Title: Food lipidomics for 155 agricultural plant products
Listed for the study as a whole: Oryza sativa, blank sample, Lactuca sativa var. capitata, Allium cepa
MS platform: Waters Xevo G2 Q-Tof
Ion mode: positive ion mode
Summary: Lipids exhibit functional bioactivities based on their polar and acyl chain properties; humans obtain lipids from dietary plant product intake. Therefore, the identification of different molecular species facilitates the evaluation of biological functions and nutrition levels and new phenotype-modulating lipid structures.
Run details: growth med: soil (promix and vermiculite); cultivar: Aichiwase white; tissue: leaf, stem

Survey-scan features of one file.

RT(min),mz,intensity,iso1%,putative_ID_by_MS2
4.35,731.553,2.1e3,-,
4.35,1527.118,1.8e3,-,
4.38,772.589,1.0e5,47,C43H83NO8P+
4.38,594.519,3.7e3,-,
4.38,337.275,3.4e3,-,
4.38,778.549,1.9e3,-,
4.42,962.681,1.5e4,54,
4.45,907.522,4.3e5,73,
4.45,718.537,8.7e3,-,
4.45,569.436,2.3e3,44,
4.48,798.608,4.8e4,47,
4.48,906.517,9.0e3,-,
4.48,619.530,5.1e3,43,
4.48,750.602,3.4e3,-,
4.48,921.501,1.9e3,-,
4.52,760.584,1.2e5,48,PC 34:1; C42H82NO8P [M+H]+
4.55,633.528,2.1e4,30,
4.59,744.553,3.0e4,47,
4.59,938.670,2.5e3,-,
4.62,786.600,2.0e5,51,C44H85NO8P+
4.62,606.510,7.4e3,42,
4.62,734.599,3.0e3,-,
4.64,775.606,4.2e3,-,
4.64,770.568,3.8e3,-,
4.67,812.615,2.6e4,47,PC 38:3; C46H86NO8P [M+H]+
4.67,537.535,1.2e4,-,
4.70,907.521,2.4e4,69,
4.70,975.567,2.2e3,72,
4.74,449.471,4.4e4,31,
4.74,776.614,1.4e4,46,
4.74,887.563,7.0e3,55,
4.74,886.559,1.7e3,-,
4.74,905.568,1.7e3,-,
4.77,608.523,1.1e5,38,
4.77,465.465,7.4e4,35,
4.77,591.496,1.5e4,42,
4.77,523.519,1.0e4,33,
4.77,450.472,8.6e3,-,
4.77,800.618,7.8e3,56,
4.77,467.478,5.8e3,-,
4.77,484.507,4.1e3,-,
4.77,613.478,3.9e3,-,
4.77,313.275,3.6e3,-,
4.77,335.258,3.6e3,-,
4.81,634.539,1.3e5,47,
4.81,816.652,1.4e4,-,
4.81,573.487,4.5e3,36,
4.81,639.494,4.3e3,-,
4.81,337.273,4.3e3,-,
4.84,482.492,2.5e4,29,
4.84,617.513,1.3e4,41,
4.84,648.554,2.5e3,-,
4.84,596.525,1.9e3,-,
4.88,778.628,1.9e4,42,
4.88,599.502,7.6e3,-,
4.88,481.497,6.5e3,-,
4.91,891.523,1.1e4,-,
4.91,662.568,7.5e3,41,
4.91,893.525,3.9e3,-,
4.94,632.559,2.4e4,47,
4.94,789.616,5.0e3,71,
4.98,544.507,3.5e4,45,C36H66NO2+
4.98,449.470,1.4e4,26,
5.03,663.452,2.8e4,49,Tris(2;4-di-tert-butylphenyl)phosphate; C42H63O4P [M+H]+
5.03,772.585,1.0e4,48,
5.03,762.631,7.7e3,-,
5.03,680.479,7.2e3,-,
5.03,594.516,3.7e3,-,
5.03,909.532,3.0e3,30,
5.03,830.666,2.8e3,-,
5.06,610.538,2.4e5,42,DG 34:2; C37H68O5 [M+NH4]+
5.06,313.273,2.4e4,-,
5.06,337.273,1.5e4,-,
5.06,651.565,4.5e3,-,
5.06,631.471,3.8e3,-,
5.10,575.502,2.4e4,44,
5.10,479.481,5.4e3,-,
5.10,756.535,2.3e3,-,
5.12,885.549,4.4e4,62,
5.12,636.554,4.0e4,-,DG 36:3; C39H70O5 [M+NH4]+
5.12,814.628,2.2e4,54,PC 38:2; C46H88NO8P [M+H]+
5.12,844.605,5.7e3,42,
5.12,638.563,4.2e3,-,
5.12,601.519,1.8e3,-,
5.15,804.643,4.8e3,-,
5.21,893.539,7.4e5,69,
5.21,893.877,1.8e3,-,
5.21,1340.304,1.8e3,136,
5.22,895.372,2.1e3,-,
5.24,892.532,1.0e5,-,
5.24,894.428,8.4e3,-,
5.24,893.338,2.4e3,-,
5.24,893.230,1.7e3,-,
5.25,891.523,4.8e3,-,
5.25,937.533,4.7e3,78,
5.25,570.441,3.8e3,34,
5.27,844.683,1.5e4,53,C48H93NO10 [M+H]+
5.27,907.518,6.2e3,65,
5.29,586.537,3.2e3,-,
5.29,787.595,2.2e3,-,
5.32,552.431,2.0e4,-,
5.32,814.630,7.3e3,43,
5.32,786.599,2.9e3,56,
5.32,788.623,2.7e3,-,
5.32,554.439,2.1e3,-,
5.32,951.589,1.9e3,-,
5.34,806.662,6.9e3,-,
5.34,758.567,5.7e3,49,PC 34:2; C42H80NO8P [M+H]+
5.34,782.567,4.0e3,48,
5.34,852.673,2.0e3,-,
5.35,656.617,9.7e3,34,
5.35,840.647,3.6e3,-,
5.35,509.530,2.9e3,-,
5.35,952.590,1.8e3,-,
5.37,612.555,2.1e4,38,DG 34:1; C37H70O5 [M+NH4]+
5.37,313.275,2.5e3,-,
5.37,551.506,2.4e3,39,
5.37,576.497,2.3e3,-,
5.37,595.526,1.9e3,50,
5.37,783.581,1.9e3,-,
5.39,339.290,1.9e3,20,
5.41,564.498,4.5e3,-,
5.41,845.605,1.8e3,-,
5.44,749.620,1.4e4,63,
5.44,535.428,9.9e3,42,
5.44,553.434,8.3e3,-,
5.44,545.506,7.8e3,46,
5.44,784.656,6.3e3,55,
5.44,826.684,3.2e3,50,
5.44,668.614,3.0e3,-,
5.44,828.649,2.1e3,38,
5.44,766.645,2.0e3,-,
5.45,572.538,1.3e5,44,N-[2-(4-hydroxyphenyl)ethyl]triacontanamide; C38H69NO2 [M+H]+
5.45,630.590,1.2e4,50,
5.48,1144.077,8.5e3,-,
5.48,1002.751,3.2e3,-,
5.50,1465.078,8.4e3,-,
5.50,812.617,2.2e3,-,
5.50,790.672,1.8e3,27,
5.53,893.542,7.0e4,74,
5.53,800.615,3.3e4,55,PE 40:2; C45H86NO8P [M+H]+
5.53,638.569,2.1e4,38,C39H76NO5+
5.53,872.572,6.2e3,-,
5.53,784.574,1.9e3,-,
5.56,892.536,7.6e3,-,
5.56,858.619,2.0e3,49,
5.58,664.591,1.9e3,49,
5.59,640.623,1.8e4,39,
5.61,872.643,5.2e3,-,
5.61,670.633,3.3e3,-,
5.61,593.597,3.0e3,-,
5.61,844.606,2.6e3,-,
5.63,854.683,2.7e4,54,
5.63,828.668,8.2e3,53,
5.65,872.629,8.2e3,-,
5.65,759.564,2.2e3,-,
5.65,915.558,1.7e3,57,
5.67,682.632,4.1e4,47,C42H83NO5 [M+H]+
5.67,978.754,5.3e3,63,
5.67,652.619,3.0e3,51,
5.67,907.592,2.6e3,62,
5.67,817.663,1.7e3,-,
5.71,873.653,2.4e3,-,
5.72,842.664,1.2e4,62,PC 40:2; C48H92NO8P [M+H]+
5.74,872.713,1.7e4,54,C50H97NO10 [M+H]+
5.74,826.631,4.8e3,53,
5.74,664.589,1.9e3,62,
5.74,710.664,1.9e3,-,
5.75,887.566,7.1e3,48,
5.75,609.518,5.0e3,47,
5.75,870.569,2.2e3,-,
5.77,869.555,4.7e3,-,
5.79,759.571,2.4e3,-,
5.80,814.632,1.2e4,69,C46H89NO8P+
5.80,559.474,3.1e3,-,
5.80,1026.768,2.8e3,68,
5.82,1052.775,2.0e4,65,
5.84,684.647,4.8e4,46,
5.84,804.668,1.3e4,-,
5.84,654.638,6.0e3,-,
5.84,806.682,2.7e3,-,
5.84,369.351,1.9e3,-,
5.87,830.684,4.2e4,54,C51H92NO7+
5.87,395.364,4.7e3,-,
5.87,517.294,3.5e3,-,
5.87,401.287,2.8e3,-,
5.90,666.637,3.4e4,49,
5.90,696.649,5.3e3,-,
5.90,798.638,2.6e3,-,
5.90,868.675,2.2e3,-,
5.93,856.699,3.7e4,58,C53H94NO7+
5.93,604.526,9.5e3,-,
5.93,724.694,2.2e3,-,
5.96,592.529,1.4e4,43,
5.96,562.518,1.4e4,-,
5.96,559.471,3.8e3,-,
5.99,600.570,4.2e4,47,
5.99,819.689,5.7e3,-,
5.99,783.645,2.6e3,71,
5.99,1003.784,2.2e3,-,
